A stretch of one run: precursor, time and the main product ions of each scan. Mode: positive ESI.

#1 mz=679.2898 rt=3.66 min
ABUNDANT [>33%]: m/z 337.1030, 365.1359
LESS ABUNDANT [8-33%]: m/z 185.1017, 203.1528, 227.1462, 243.1482, 277.1634, 331.8674, 334.1642, 336.1408, 337.2011, 338.1102, 366.1374, 367.1514, 375.2227, 465.9202, 465.9674, 578.6721, 679.2916
LOW ABUNDANCE [<8%]: m/z 143.0811, 147.0408, 160.1449, 164.0790, 181.0490, 185.1628, 191.1045, 221.0829, 262.1519, 301.1713, 350.1400, 353.1900, 430.9372, 457.3377, 502.3173, 546.7994, 598.9646

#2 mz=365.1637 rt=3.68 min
ABUNDANT [>33%]: m/z 363.1799
LESS ABUNDANT [8-33%]: m/z 105.0347, 110.0762, 117.0960, 123.0788, 131.0889, 141.1151, 143.1076, 145.0656, 146.0659, 148.0842, 167.1110, 171.1110, 185.0951, 193.0839, 195.1405, 234.8978, 247.1674, 251.1470, 252.1974, 269.1877, 273.1035, 276.2043, 282.0809, 285.0743, 286.1227, 293.2122, 309.1740, 318.0117, 326.1016, 327.2134, 329.2220, 345.2165, 346.1776, 362.2265, 363.3134

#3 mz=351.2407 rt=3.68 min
ABUNDANT [>33%]: m/z 109.0605, 227.1312, 284.1384, 323.1764, 349.1988
LESS ABUNDANT [8-33%]: m/z 104.0609, 105.0355, 106.0663, 112.9929, 125.0654, 127.0388, 137.0910, 139.0820, 147.0818, 153.0540, 161.1303, 165.0917, 167.1110, 177.0528, 183.1445, 185.1068, 186.1435, 195.0922, 211.0962, 214.1753, 217.1654, 247.0861, 253.1962, 255.0283, 303.1933, 315.2014, 331.1614, 335.2082, 339.1477

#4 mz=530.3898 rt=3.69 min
ABUNDANT [>33%]: m/z 103.0751, 129.0904, 147.1021, 173.1155, 177.1113, 191.1328, 366.1348, 513.3259, 514.3261
LESS ABUNDANT [8-33%]: m/z 104.0751, 109.0958, 133.0849, 139.0418, 153.0958, 177.0864, 181.1212, 192.1364, 217.0834, 244.1880, 250.2624, 256.2013, 257.1283, 289.1543, 305.3645, 310.1292, 341.2160, 348.1003, 359.1376, 363.2073, 365.1339, 373.1818, 433.6534, 442.1371, 476.3210, 498.5764, 521.7986

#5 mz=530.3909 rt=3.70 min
ABUNDANT [>33%]: m/z 103.0755, 133.0838, 147.1022, 148.1060, 173.1142, 191.1290, 217.1449, 235.1523, 513.3190
LESS ABUNDANT [8-33%]: m/z 105.0336, 105.0653, 112.0859, 125.0610, 131.0688, 173.0071, 177.1109, 219.1365, 253.1551, 263.1347, 273.0772, 275.0918, 279.1709, 300.2610, 317.1329, 320.1605, 361.1942, 375.1200, 396.9666, 397.2440, 403.0829, 445.1483, 451.1886, 456.8276, 459.1978, 463.3529, 514.3286

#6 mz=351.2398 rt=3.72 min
ABUNDANT [>33%]: m/z 349.1647, 349.1962
LESS ABUNDANT [8-33%]: m/z 103.0714, 121.1015, 123.0788, 138.9855, 147.1021, 153.0908, 159.0421, 161.0595, 161.0949, 163.0008, 169.0882, 193.1190, 207.0739, 211.1481, 214.1811, 222.1603, 244.0481, 263.1249, 275.0686, 293.1372, 293.1814, 302.0517, 312.0403, 324.0428, 327.1559, 332.1601, 333.1565, 333.2296, 335.1389

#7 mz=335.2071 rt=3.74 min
ABUNDANT [>33%]: m/z 104.9369, 105.0340, 106.0385, 109.1000, 110.8703, 142.0780, 148.1181, 149.0607, 150.0624, 168.0737, 193.1613, 195.1061, 197.0132, 199.1484, 205.1186, 215.0695, 221.0815, 227.1169, 228.0431, 235.0928, 245.0992, 253.1551, 262.1003, 285.1078, 287.2033, 298.1972, 317.2214, 333.1657, 333.2016
LESS ABUNDANT [8-33%]: m/z 136.0500, 165.0227, 228.1692

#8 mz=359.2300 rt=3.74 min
ABUNDANT [>33%]: m/z 105.0331, 163.0753
LESS ABUNDANT [8-33%]: m/z 115.0566, 115.0779, 135.1123, 138.0331, 139.1192, 151.0704, 164.0819, 165.0865, 171.0797, 171.0979, 179.0001, 184.0902, 198.0652, 202.1112, 223.0711, 225.0563, 228.0370, 228.1091, 229.0386, 257.0390, 258.1048, 263.1411, 272.1120, 282.0341, 289.1813, 304.1703, 309.0865, 321.2278, 325.1821, 327.1320, 329.1032, 330.7273, 333.6555, 357.1928

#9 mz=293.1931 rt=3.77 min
ABUNDANT [>33%]: m/z 91.0533, 109.0521, 121.0949, 125.0564, 125.9898, 131.0797, 134.1041, 134.9921, 135.1140, 137.0583, 137.1281, 155.1054, 160.0542, 175.1082, 180.1350, 186.0837, 189.1257, 193.1600, 198.1366, 203.0993, 204.0861, 207.0996, 209.1141, 211.1451, 235.1659, 245.0945, 246.1898, 249.1907, 250.1490, 262.1163, 275.1963, 277.1599, 291.1591, 291.2372
LESS ABUNDANT [8-33%]: m/z 119.0902, 127.1150

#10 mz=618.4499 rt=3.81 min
ABUNDANT [>33%]: m/z 103.0767, 129.0901, 147.1022, 173.1153, 214.1257, 221.1360, 310.2060, 318.1994, 337.1010, 347.4141, 365.1384, 426.2689, 572.6749, 601.3787
LESS ABUNDANT [8-33%]: m/z 113.1048, 114.1073, 123.0478, 143.1036, 184.1057, 207.1053, 209.1505, 232.1296, 248.0871, 281.0764, 305.1454, 343.2131, 344.1936, 344.7139, 357.7107, 383.1519, 420.2108, 473.2922, 480.2909, 519.2533, 533.1139, 580.5146

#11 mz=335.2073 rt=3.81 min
ABUNDANT [>33%]: m/z 149.0600, 150.0632, 151.0636, 319.1826, 333.0926, 333.1640
LESS ABUNDANT [8-33%]: m/z 95.0541, 109.0646, 111.0860, 112.9907, 135.0799, 150.0992, 151.0972, 158.0668, 159.0321, 161.0923, 178.9973, 191.7874, 193.0921, 205.1205, 217.0949, 236.0845, 239.1188, 246.0743, 247.1391, 257.0516, 264.1838, 265.0507, 268.1739, 278.1472, 289.1777, 295.1354, 317.0477, 318.1745, 333.1917

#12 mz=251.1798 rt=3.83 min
ABUNDANT [>33%]: m/z 95.0483, 105.0322, 106.0765, 107.0864, 121.0227, 121.0971, 123.0434, 144.0566, 169.1244, 185.0626, 193.1310, 197.0131, 199.0753, 211.1134, 220.0699, 230.0049, 231.1159, 233.1520, 249.1415
LESS ABUNDANT [8-33%]: m/z 217.1243, 222.1069

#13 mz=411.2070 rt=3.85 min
ABUNDANT [>33%]: m/z 217.0840
LESS ABUNDANT [8-33%]: m/z 218.0872, 223.0805
LOW ABUNDANCE [<8%]: m/z 160.9907, 179.0029, 311.1212

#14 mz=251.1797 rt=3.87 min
ABUNDANT [>33%]: m/z 97.0985, 100.0816, 104.0568, 105.0286, 123.0457, 133.0944, 135.0822, 135.1197, 137.0630, 153.0884, 155.0009, 155.0876, 160.0870, 160.9940, 165.1095, 167.9293, 172.0825, 175.1161, 176.0594, 180.1057, 188.1100, 190.0895, 191.0722, 191.0970, 193.0894, 197.0104, 211.0961, 213.1058, 218.1216, 222.1131, 226.0417, 231.1220, 233.0485, 233.1579, 237.0725, 249.1503

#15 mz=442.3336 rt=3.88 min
ABUNDANT [>33%]: m/z 103.0755, 147.1001
LESS ABUNDANT [8-33%]: m/z 105.0739, 109.1082, 115.0757, 117.0895, 125.0943, 133.0815, 137.0560, 144.0877, 147.1275, 148.1035, 161.0646, 161.1151, 177.0930, 187.0234, 191.1290, 211.0816, 219.1594, 221.1432, 231.0810, 245.0750, 252.1310, 253.0443, 257.0357, 275.1283, 310.2096, 323.2202, 350.1696, 355.1431, 383.1753, 403.1866, 410.1252, 419.6731, 426.2485, 439.2094

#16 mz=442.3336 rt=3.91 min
ABUNDANT [>33%]: m/z 103.0753, 131.1093, 147.1008, 261.1144
LESS ABUNDANT [8-33%]: m/z 86.0967, 91.0571, 117.0013, 117.0985, 118.0964, 133.0310, 151.0997, 155.0703, 172.1033, 176.0462, 191.1299, 225.1517, 233.0803, 241.1648, 247.0892, 248.0872, 265.1155, 267.0713, 267.1572, 268.1675, 299.1387, 303.1343, 317.1824, 339.1110, 343.6701, 348.0854, 348.1151, 363.1238, 373.1533, 391.2273, 405.2494, 425.2885

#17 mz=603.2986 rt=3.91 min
ABUNDANT [>33%]: m/z 365.1370
LESS ABUNDANT [8-33%]: m/z 261.1114, 289.1373, 340.6909, 365.1860, 366.1368, 367.1421, 427.2426
LOW ABUNDANCE [<8%]: m/z 110.0949, 121.0840, 134.0973, 135.1146, 165.0865, 166.0203, 183.1014, 197.0020, 249.1249, 251.1533, 264.0870, 292.1644, 301.0642, 345.1757, 349.1880, 353.2049, 365.6669, 367.1781, 379.0414, 412.7528, 413.1124, 477.2891, 497.3206, 529.9694, 544.3285, 561.2982, 582.3416, 600.0403

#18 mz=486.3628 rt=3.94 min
ABUNDANT [>33%]: m/z 103.0745, 147.1015
LESS ABUNDANT [8-33%]: m/z 117.0906, 118.0402, 122.0310, 133.0837, 155.1073, 160.9914, 161.1201, 168.1045, 173.0096, 173.1090, 184.0685, 191.1271, 217.1506, 219.1594, 220.1908, 221.1370, 227.1239, 235.1523, 249.1499, 261.1001, 263.1700, 266.1816, 268.0783, 279.1230, 293.0418, 349.2102, 369.2343, 411.2554, 431.2713, 449.2513, 453.2306, 460.2377, 465.3106, 484.2982

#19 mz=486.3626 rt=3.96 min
ABUNDANT [>33%]: m/z 103.0755, 147.1016
LESS ABUNDANT [8-33%]: m/z 95.0890, 102.0926, 116.9991, 131.1036, 133.0887, 137.0676, 141.0866, 143.0465, 148.1019, 165.0895, 177.1215, 178.9973, 184.0604, 191.0694, 221.1294, 225.1069, 235.1530, 249.1364, 255.1202, 260.1875, 261.1078, 266.1362, 267.2026, 284.1114, 293.1678, 323.0848, 323.2083, 331.2155, 365.6516, 375.2648, 389.1612, 410.6669, 425.1859, 469.2908

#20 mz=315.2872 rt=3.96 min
ABUNDANT [>33%]: m/z 105.0327, 149.0601, 212.2005
LESS ABUNDANT [8-33%]: m/z 150.0576, 213.2037, 279.1895, 297.1844
LOW ABUNDANCE [<8%]: m/z 93.0736, 106.0396, 121.0971, 127.0817, 147.0190, 149.1278, 172.1033, 177.0950, 189.1203, 205.1242, 207.1711, 212.1547, 214.2130, 219.1152, 231.1068, 233.0758, 252.1657, 277.2234, 295.1354, 313.0984, 313.1582

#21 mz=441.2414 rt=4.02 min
ABUNDANT [>33%]: m/z 203.1526, 205.1982, 213.1085, 225.1486, 236.0785, 241.1214, 256.0960, 258.1621, 259.1726, 312.1596, 345.6966, 359.2504, 425.2391, 425.3006, 439.2119
LESS ABUNDANT [8-33%]: m/z 153.0735, 158.0356, 194.1739, 197.0214, 219.1034, 229.0770, 231.1295, 239.1403, 242.0177, 249.1028, 253.1050, 261.1161, 279.1163, 291.1421, 311.1452, 342.2670, 380.2112, 381.1345, 408.2487, 422.2348, 438.2875

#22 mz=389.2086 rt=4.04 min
ABUNDANT [>33%]: m/z 155.0714
LESS ABUNDANT [8-33%]: m/z 99.0775, 107.0700, 111.0420, 111.0860, 113.0773, 117.0722, 127.0746, 129.0682, 131.0546, 157.1271, 169.0209, 173.0845, 175.0660, 179.1037, 181.0916, 183.0986, 183.1309, 191.0611, 195.0698, 209.1131, 217.0917, 236.0769, 259.1118, 261.1386, 263.0893, 313.1686, 315.2340, 325.1711, 345.1528, 346.1551, 351.2213, 352.2374, 371.2068, 373.2113, 379.1922

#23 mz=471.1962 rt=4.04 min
ABUNDANT [>33%]: m/z 261.1075
LESS ABUNDANT [8-33%]: m/z 88.9538, 123.0412, 129.0569, 130.0595, 133.0853, 145.0186, 157.1146, 161.0948, 161.1124, 163.0235, 164.0432, 179.0744, 198.0778, 202.0940, 233.0786, 236.0816, 239.8079, 240.0050, 243.1232, 249.1059, 253.0916, 262.1130, 276.1016, 277.1433, 295.2002, 295.2310, 305.0932, 309.6668, 328.1755, 375.1646, 376.0746, 426.0923, 437.2668, 449.1295, 468.2852

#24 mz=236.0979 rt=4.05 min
ABUNDANT [>33%]: m/z 163.0757
LESS ABUNDANT [8-33%]: m/z 105.0337, 117.0907

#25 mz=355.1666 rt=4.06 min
ABUNDANT [>33%]: m/z 236.0807
LESS ABUNDANT [8-33%]: m/z 155.0694
LOW ABUNDANCE [<8%]: m/z 141.0232, 145.0162, 163.0276, 181.0560, 214.0856, 237.0817, 238.0773, 258.0991, 273.0641, 291.0755, 295.0904

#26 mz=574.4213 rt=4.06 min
ABUNDANT [>33%]: m/z 261.1088, 337.1053, 340.0717, 358.0799
LESS ABUNDANT [8-33%]: m/z 103.0767, 104.0770, 112.1005, 112.9780, 113.0604, 117.0900, 141.0889, 141.1133, 147.1006, 165.0889, 178.9970, 191.1312, 197.0074, 197.0521, 225.1098, 236.0723, 239.1464, 244.1567, 338.1098, 339.1693, 340.8375, 341.0724, 357.2331, 373.0762, 378.9792, 404.1971, 415.1231, 434.2825, 452.1474, 473.3050, 531.1735, 564.2836

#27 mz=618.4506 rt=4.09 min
ABUNDANT [>33%]: m/z 103.0742, 107.0144, 125.0898, 133.0839, 147.1013, 155.0974, 161.1831, 179.0014, 201.1296, 248.0933, 256.1278, 261.1053, 273.1525, 287.1356, 293.1302, 296.0275, 321.1570, 348.1444, 350.2065, 377.1196, 379.1650, 379.2115, 381.1901, 393.0382, 407.1927, 429.2625, 441.2590, 455.1796, 455.2840, 469.5749, 481.2978, 552.2101, 554.4973, 555.3404, 599.5402, 610.8816

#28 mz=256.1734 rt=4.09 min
ABUNDANT [>33%]: m/z 163.0758
LESS ABUNDANT [8-33%]: m/z 105.0332, 117.0901, 164.0795, 239.1302
LOW ABUNDANCE [<8%]: m/z 103.0713, 107.0864, 123.0481, 130.9340, 133.0814, 137.0187, 141.0936, 149.0899, 154.0739, 165.9894, 167.0003, 177.0367, 179.0016, 187.0967, 207.0480, 215.1304, 217.1066, 221.1063, 233.1242, 237.1151, 237.1519, 240.1329, 245.1332

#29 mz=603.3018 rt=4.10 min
ABUNDANT [>33%]: m/z 261.1116, 365.1353
LESS ABUNDANT [8-33%]: m/z 269.1086, 366.1416
LOW ABUNDANCE [<8%]: m/z 106.0744, 137.0611, 143.0903, 144.0757, 159.0771, 161.0342, 163.0870, 199.0612, 205.1184, 214.1343, 215.0198, 227.0860, 239.9927, 241.1152, 251.0806, 256.0960, 295.1592, 307.1980, 313.1475, 323.0805, 335.1969, 350.2326, 353.1336, 362.1618, 363.2031, 367.1415, 367.2202, 368.1498, 412.7202, 432.7424, 469.2346, 510.0423

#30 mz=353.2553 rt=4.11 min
ABUNDANT [>33%]: m/z 289.1120
LESS ABUNDANT [8-33%]: m/z 91.0532, 97.0612, 100.9927, 111.0423, 119.0034, 130.0549, 135.0813, 139.1120, 145.0161, 155.0709, 173.0591, 173.0840, 177.0446, 195.1003, 225.0918, 236.0767, 245.0849, 245.1891, 258.0917, 258.1524, 267.0970, 273.0608, 290.1200, 291.0760, 293.1641, 293.2129, 297.2534, 300.1147, 309.1141, 313.7388, 347.1382, 351.2161
LOW ABUNDANCE [<8%]: m/z 133.1020, 151.1118, 315.1985

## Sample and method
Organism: Homo sapiens
MS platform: maXis
Material: skin swab
Title: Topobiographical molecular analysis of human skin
